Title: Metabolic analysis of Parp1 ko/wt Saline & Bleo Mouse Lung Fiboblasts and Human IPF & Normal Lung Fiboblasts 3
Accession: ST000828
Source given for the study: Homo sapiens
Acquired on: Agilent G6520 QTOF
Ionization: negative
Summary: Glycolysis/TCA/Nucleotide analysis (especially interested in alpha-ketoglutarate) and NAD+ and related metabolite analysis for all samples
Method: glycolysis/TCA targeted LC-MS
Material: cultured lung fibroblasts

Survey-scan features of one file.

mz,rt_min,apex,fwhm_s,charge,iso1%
727.542,7.26,5.6e2,12,-,-
1034.985,7.28,6.1e2,32,-,-
858.974,7.28,6.0e2,82,-,-
248.043,7.30,1.2e3,29,-,-
757.976,7.30,7.0e2,25,-,-
174.992,7.31,8.4e2,44,-,-
208.934,7.33,7.7e2,65,-,-
183.002,7.33,6.4e2,12,-,-
199.165,7.36,9.3e2,32,-,-
242.171,7.36,6.9e2,5,-,-
149.044,7.38,1.0e3,7,-,-
289.100,7.38,7.0e2,15,-,-
173.116,7.40,7.9e2,12,-,-
235.176,7.40,7.5e2,4,-,-
211.064,7.40,7.1e2,15,-,-
269.242,7.40,6.8e2,10,-,-
323.106,7.41,8.6e2,10,-,-
227.997,7.41,7.4e2,25,-,-
299.000,7.41,7.4e2,7,-,-
151.045,7.43,8.5e2,14,-,-
138.019,7.46,7.4e2,23,-,-
305.243,7.50,6.1e2,5,-,-
279.230,7.50,5.7e2,14,-,-
152.934,7.51,7.3e2,8,-,-
174.989,7.51,7.0e2,19,-,-
121.033,7.53,1.4e3,38,-,-
345.086,7.53,1.0e3,12,-,-
305.024,7.53,7.4e2,6,-,-
343.090,7.55,1.6e3,11,-,-
340.997,7.55,8.2e2,7,-,-
968.993,7.55,7.9e2,20,-,-
242.173,7.55,6.5e2,6,-,-
380.983,7.55,5.8e2,12,-,-
149.045,7.58,6.7e2,5,-,-
298.997,7.60,8.0e2,11,-,-
225.079,7.61,6.9e2,11,-,-
176.990,7.63,1.0e3,12,-,-
347.010,7.63,9.7e2,8,-,-
152.932,7.63,8.0e2,42,-,-
796.013,7.63,7.9e2,6,-,-
305.247,7.63,7.4e2,15,-,-
345.006,7.63,6.8e2,12,-,-
935.966,7.63,6.7e2,15,-,-
715.972,7.65,1.5e3,47,-,-
999.016,7.65,8.6e2,75,-,-
785.975,7.65,8.2e2,7,-,-
293.177,7.65,7.7e2,36,-,-
417.075,7.65,7.7e2,5,-,-
481.960,7.65,7.0e2,14,-,-
113.022,7.65,6.9e2,25,-,-
223.019,7.65,6.4e2,23,-,-
173.117,7.66,6.6e2,7,-,-
153.061,7.66,5.8e2,11,-,-
243.181,7.66,5.6e2,11,-,-
265.011,7.66,5.6e2,5,-,-
150.934,7.68,7.4e2,11,-,-
286.101,7.68,6.1e2,46,-,-
263.052,7.70,1.1e3,27,-,-
118.971,7.70,6.0e2,5,-,-
154.946,7.73,1.3e3,47,-,-
136.032,7.73,1.2e3,33,-,-
357.221,7.73,8.1e2,17,-,-
176.988,7.75,1.1e3,59,-,-
171.012,7.75,1.1e3,10,-,-
242.220,7.75,6.2e2,7,-,-
311.166,7.76,8.7e2,30,-,-
357.931,7.78,9.5e2,98,-,-
187.098,7.78,5.9e2,14,-,-
796.021,7.80,1.1e3,66,-,-
199.169,7.80,8.1e2,4,-,-
757.979,7.80,6.3e2,29,-,-
171.020,7.81,7.2e2,7,-,-
245.128,7.81,6.5e2,10,-,-
115.077,7.83,1.3e3,8,-,-
483.168,7.83,8.3e2,22,-,-
223.023,7.85,6.1e2,12,-,-
242.013,7.86,7.6e2,18,-,-
207.009,7.86,7.4e2,20,-,-
136.893,7.86,6.5e2,14,-,-
298.997,7.88,8.3e2,13,-,-
185.114,7.88,6.4e2,7,-,-
208.071,7.90,1.5e3,78,-,-
271.086,7.90,8.8e2,24,-,-
204.980,7.90,8.8e2,14,-,-
305.016,7.90,7.8e2,14,-,-
208.932,7.90,7.1e2,28,-,-
417.070,7.90,6.5e2,39,-,-
174.990,7.93,8.3e2,9,-,-
1034.990,7.93,6.7e2,73,-,-
187.123,7.93,5.6e2,9,-,-
183.004,7.95,1.1e3,59,-,-
603.956,7.95,8.5e2,19,-,-
299.001,7.95,7.9e2,13,-,-
225.083,7.96,7.4e2,15,-,-
289.101,7.98,1.5e3,24,-,-
173.113,7.98,1.3e3,13,-,-
151.042,7.98,1.1e3,15,-,-
347.012,7.98,8.0e2,4,-,-
88.040,7.98,6.7e2,10,-,-
593.971,7.98,5.7e2,6,-,-
142.019,7.98,5.6e2,22,-,-
165.073,8.00,5.9e2,11,-,-
280.977,8.00,5.7e2,24,-,-
469.944,8.01,8.5e2,16,-,-
305.245,8.01,7.1e2,25,-,-
203.084,8.03,1.1e3,13,-,-
235.180,8.03,1.0e3,43,-,-
199.168,8.03,9.2e2,20,-,-
153.005,8.03,6.7e2,19,-,-
168.028,8.05,1.1e3,12,-,-
110.975,8.05,7.8e2,13,-,-
242.176,8.05,7.7e2,43,-,-
211.062,8.05,6.2e2,11,-,-
215.035,8.06,1.4e3,9,-,-
1008.000,8.06,1.0e3,89,-,-
150.934,8.06,9.2e2,17,-,-
1051.061,8.06,6.5e2,22,-,-
279.234,8.06,5.7e2,8,-,-
347.008,8.10,8.0e2,6,-,-
481.963,8.10,7.3e2,44,-,-
419.093,8.10,6.2e2,14,-,-
519.183,8.11,8.0e2,13,-,-
347.086,8.11,7.2e2,9,-,-
579.387,8.13,8.8e2,14,-,-
263.053,8.13,8.6e2,10,-,-
113.021,8.13,6.8e2,16,-,-
657.276,8.13,5.7e2,11,-,-
154.946,8.15,1.3e3,62,-,-
303.231,8.15,1.0e3,35,-,-
271.085,8.15,7.7e2,8,-,-
136.890,8.15,7.6e2,9,-,-
361.078,8.15,7.6e2,12,-,-
127.088,8.16,1.0e3,13,-,-
968.996,8.16,7.7e2,34,-,-
177.038,8.18,8.5e2,24,-,-
692.450,8.18,8.4e2,18,-,-
367.067,8.18,6.1e2,10,-,-
249.974,8.18,5.9e2,46,-,-
365.071,8.20,1.5e3,17,-,-
243.172,8.20,7.3e2,15,-,-
585.304,8.21,1.1e3,11,-,-
621.297,8.21,1.0e3,14,-,-
223.020,8.21,7.2e2,16,-,-
828.988,8.23,9.3e2,81,-,-
603.960,8.23,8.6e2,25,-,-
709.939,8.23,8.5e2,22,-,-
151.043,8.23,8.2e2,15,-,-
183.002,8.23,6.5e2,10,-,-
168.102,8.25,1.5e3,11,-,-
593.978,8.25,9.4e2,18,-,-
392.188,8.25,9.2e2,12,-,-
310.115,8.25,8.1e2,20,-,-
882.998,8.25,5.6e2,22,-,-
386.102,8.26,1.2e3,11,-,-
174.992,8.26,9.4e2,6,-,-
215.162,8.26,6.0e2,11,-,-
595.293,8.26,5.7e2,4,-,-
233.094,8.28,1.5e3,20,-,-
168.098,8.28,1.1e3,11,-,-
299.004,8.30,8.0e2,18,-,-
230.139,8.31,1.1e3,19,-,-
636.381,8.31,9.3e2,16,-,-
650.404,8.31,8.2e2,17,1,42
608.353,8.31,7.5e2,15,-,-
571.289,8.33,1.5e3,14,1,31
271.086,8.33,6.4e2,6,-,-
595.284,8.33,6.1e2,11,-,-
324.107,8.36,8.9e2,4,-,-
351.218,8.38,1.4e3,13,-,-
185.117,8.38,9.9e2,29,-,-
150.932,8.38,9.2e2,23,-,-
604.325,8.38,5.8e2,11,-,-
1036.055,8.40,8.7e2,31,-,-
864.569,8.40,6.6e2,20,1,76
387.190,8.40,6.5e2,7,-,-
136.891,8.40,5.8e2,18,-,-
315.175,8.41,1.3e3,13,-,-
187.060,8.41,1.2e3,17,-,-
347.009,8.41,9.8e2,19,-,-
209.072,8.41,9.1e2,20,-,-
188.135,8.41,6.6e2,7,-,-
841.576,8.43,6.5e2,20,-,-
235.180,8.45,1.2e3,21,-,-
833.511,8.45,6.8e2,16,-,-
842.588,8.45,6.7e2,29,-,-
121.032,8.46,1.5e3,80,-,-
159.101,8.46,1.1e3,18,-,-
387.016,8.46,8.3e2,9,-,-
248.040,8.48,6.8e2,11,-,-
832.510,8.50,1.3e3,15,1,53
305.032,8.50,1.2e3,13,-,-
174.058,8.50,8.2e2,14,-,-
177.042,8.50,8.1e2,20,-,-
281.250,8.51,1.6e3,16,-,-
173.110,8.51,1.1e3,11,-,-
185.013,8.51,7.7e2,13,-,-
969.004,8.51,6.8e2,36,-,-
271.087,8.51,6.5e2,7,-,-
1176.236,8.53,9.2e2,24,-,-
174.991,8.53,8.1e2,25,-,-
725.525,8.53,6.4e2,48,-,-
1005.009,8.53,5.7e2,62,-,-
262.065,8.53,5.7e2,18,-,-
807.500,8.55,1.0e3,20,-,-
822.528,8.55,7.8e2,17,-,-
796.513,8.56,1.6e3,17,-,-
164.035,8.56,1.1e3,21,-,-
816.570,8.56,9.3e2,33,-,-
168.076,8.56,8.8e2,32,-,-
199.096,8.56,6.5e2,16,-,-
821.520,8.56,5.9e2,17,-,-
182.050,8.58,8.9e2,10,-,-
223.021,8.58,8.7e2,21,-,-
113.023,8.58,7.3e2,21,-,-
481.965,8.58,7.3e2,19,-,-
279.232,8.58,7.0e2,39,-,-
798.527,8.60,7.4e2,20,-,-
380.987,8.60,5.7e2,18,-,-
170.081,8.61,8.5e2,11,-,-
797.513,8.61,7.7e2,14,-,-
152.931,8.61,6.5e2,26,-,-
935.962,8.63,1.0e3,8,-,-
785.974,8.63,8.0e2,10,-,-
345.011,8.63,7.3e2,26,-,-
315.059,8.63,6.9e2,17,-,-
340.998,8.63,6.8e2,21,-,-
800.540,8.65,7.0e2,16,1,61
157.086,8.66,1.6e3,33,-,-
390.822,8.66,5.8e2,14,-,-
142.021,8.66,5.7e2,28,-,-
301.160,8.68,1.2e3,18,-,-
130.056,8.70,1.1e3,8,-,-
147.066,8.71,6.5e2,19,-,-
329.186,8.71,5.9e2,5,-,-
203.090,8.71,5.9e2,15,-,-
180.187,8.73,8.3e2,13,-,-
199.168,8.73,7.3e2,6,-,-
187.131,8.73,6.8e2,16,-,-
147.061,8.73,6.1e2,8,-,-
209.067,8.73,6.0e2,25,-,-
125.060,8.73,5.6e2,12,-,-
227.201,8.75,1.6e3,72,-,-
293.174,8.75,7.6e2,11,-,-
603.956,8.75,7.4e2,43,-,-
253.217,8.76,1.4e3,70,-,-
330.200,8.76,9.0e2,15,-,-
176.985,8.76,7.2e2,6,-,-
202.050,8.76,5.6e2,4,-,-
1176.233,8.81,8.0e2,40,1,60
593.974,8.81,7.2e2,4,-,-
151.044,8.81,6.6e2,21,-,-
709.947,8.81,6.2e2,11,-,-
113.021,8.83,8.3e2,6,-,-
206.081,8.83,8.1e2,12,-,-
267.225,8.83,7.0e2,20,-,-
280.148,8.83,6.7e2,15,-,-
387.018,8.83,6.5e2,7,-,-
329.192,8.83,6.5e2,17,-,-
158.079,8.83,6.1e2,10,-,-
278.152,8.85,1.6e3,8,-,-
269.246,8.85,9.2e2,12,-,-
171.061,8.85,8.6e2,18,-,-
824.542,8.86,1.2e3,20,1,50
164.069,8.88,1.2e3,25,-,-
130.054,8.88,9.6e2,8,-,-
884.003,8.88,6.1e2,42,-,-
271.086,8.88,6.0e2,20,-,-
756.479,8.90,5.7e2,27,-,-
305.038,8.91,1.6e3,16,-,-
800.539,8.91,7.6e2,24,-,-
157.084,8.93,8.1e2,10,-,-
211.065,8.93,7.1e2,18,-,-
304.053,8.95,9.1e2,34,-,-
514.282,8.95,8.7e2,19,-,-
748.509,8.95,7.5e2,26,-,-
185.080,8.95,6.7e2,7,-,-
299.000,8.96,1.0e3,38,-,-
999.021,8.96,8.4e2,12,-,-
816.574,8.96,6.5e2,43,-,-
249.974,8.96,6.2e2,63,-,-
323.106,8.98,1.2e3,38,-,-
235.176,8.98,1.1e3,9,-,-
269.079,8.98,8.4e2,24,-,-
429.259,8.98,6.8e2,15,-,-
391.284,9.00,1.6e3,17,-,-
427.260,9.00,1.5e3,15,-,-
406.150,9.00,6.5e2,33,-,-
311.167,9.01,9.6e2,74,-,-
143.070,9.01,6.7e2,37,-,-
265.149,9.01,6.3e2,10,-,-
345.083,9.03,1.0e3,7,-,-
154.947,9.03,8.9e2,17,-,-
267.226,9.03,8.2e2,26,-,-
262.063,9.05,8.9e2,19,-,-
392.284,9.05,6.3e2,6,-,-
327.020,9.06,1.1e3,4,-,-
341.013,9.06,8.4e2,13,-,-
286.174,9.06,6.8e2,12,-,-
202.049,9.06,6.0e2,19,-,-
271.083,9.06,5.8e2,12,-,-
339.032,9.08,1.4e3,27,-,-
215.033,9.08,1.3e3,65,-,-
172.098,9.08,1.1e3,17,-,-
802.559,9.08,1.0e3,25,-,-
352.105,9.08,7.0e2,24,-,-
840.570,9.08,5.6e2,27,-,-
129.087,9.10,1.3e3,30,-,-
240.023,9.10,5.7e2,10,-,-
116.972,9.11,1.2e3,55,-,-
253.999,9.11,9.9e2,27,-,-
208.073,9.11,9.4e2,6,-,-
274.053,9.11,8.1e2,26,-,-
201.128,9.11,6.0e2,10,-,-
281.248,9.13,1.6e3,109,-,-
208.933,9.13,8.3e2,20,-,-
201.122,9.13,6.0e2,19,-,-
387.022,9.15,7.9e2,23,-,-
1034.995,9.15,7.4e2,12,-,-
157.084,9.15,7.3e2,6,-,-
183.003,9.15,6.1e2,7,-,-
113.022,9.15,5.8e2,18,-,-
158.083,9.16,1.2e3,24,-,-
348.998,9.16,8.4e2,9,-,-
383.121,9.16,8.3e2,18,-,-
293.177,9.16,6.2e2,23,-,-
279.231,9.16,6.2e2,27,-,-
325.018,9.18,1.3e3,17,1,28
347.005,9.18,1.1e3,21,-,-
250.038,9.18,6.0e2,10,-,-
969.004,9.18,5.9e2,27,-,-
1050.058,9.18,5.7e2,41,-,-
241.216,9.20,1.5e3,24,-,-
117.055,9.20,1.3e3,19,-,-
392.127,9.20,1.3e3,14,-,-
208.071,9.20,1.2e3,8,-,-
98.060,9.20,1.1e3,17,-,-
292.987,9.20,6.1e2,13,-,-
277.070,9.20,5.7e2,7,-,-
311.167,9.21,9.5e2,32,-,-
1007.997,9.21,8.8e2,15,-,-
235.177,9.21,7.1e2,9,-,-
78.917,9.21,6.3e2,7,-,-
193.057,9.23,1.5e3,7,-,-
228.161,9.23,1.2e3,22,-,-
248.042,9.23,1.0e3,21,-,-
276.052,9.23,8.0e2,28,-,-
174.089,9.25,9.0e2,10,-,-
370.966,9.25,6.4e2,11,-,-
269.245,9.26,7.6e2,18,-,-
263.051,9.28,8.3e2,27,-,-
135.036,9.30,9.2e2,11,-,-
174.989,9.30,6.9e2,12,-,-
303.232,9.30,6.2e2,17,-,-
183.964,9.30,6.1e2,17,-,-
148.044,9.30,5.8e2,14,-,-
796.021,9.31,1.4e3,12,-,-
897.023,9.31,1.3e3,7,-,-
305.248,9.31,1.1e3,9,-,-
715.972,9.31,8.2e2,22,-,-
357.929,9.31,7.5e2,26,-,-
150.934,9.31,7.2e2,23,-,-
347.240,9.31,6.4e2,15,-,-
339.029,9.36,9.1e2,16,-,-
269.249,9.38,7.7e2,10,-,-
263.054,9.40,7.5e2,6,-,-
116.074,9.40,6.4e2,10,-,-
392.084,9.40,5.6e2,9,-,-
220.064,9.41,1.5e3,19,-,-
241.219,9.41,1.3e3,6,-,-
275.103,9.41,9.7e2,8,-,-
499.051,9.43,1.1e3,14,-,-
313.110,9.43,8.2e2,8,-,-
521.028,9.43,6.4e2,13,-,-
345.084,9.45,7.0e2,19,-,-
284.264,9.48,1.5e3,8,-,-
940.997,9.48,1.0e3,17,-,-
387.018,9.48,9.3e2,13,-,-
79.958,9.48,8.0e2,10,-,-
1008.008,9.48,7.9e2,25,-,-
999.016,9.48,7.6e2,68,-,-
113.021,9.48,7.2e2,35,-,-
499.046,9.50,1.3e3,9,-,-
253.216,9.50,1.3e3,105,-,-
223.018,9.50,9.5e2,19,-,-
884.013,9.50,5.7e2,18,-,-
181.965,9.51,1.6e3,32,-,-
273.127,9.51,1.2e3,19,-,-
305.023,9.51,1.1e3,19,-,-
250.027,9.51,5.7e2,10,-,-
142.019,9.51,5.7e2,21,-,-
1008.000,9.53,8.0e2,48,-,-
176.988,9.53,7.2e2,5,-,-
1034.989,9.53,7.1e2,34,-,-
1176.234,9.55,1.1e3,57,-,-
347.011,9.55,9.5e2,14,-,-
603.958,9.55,7.7e2,25,-,-
828.990,9.55,7.4e2,29,-,-
305.245,9.55,7.1e2,9,-,-
183.007,9.55,7.0e2,11,-,-
329.090,9.55,6.5e2,15,-,-
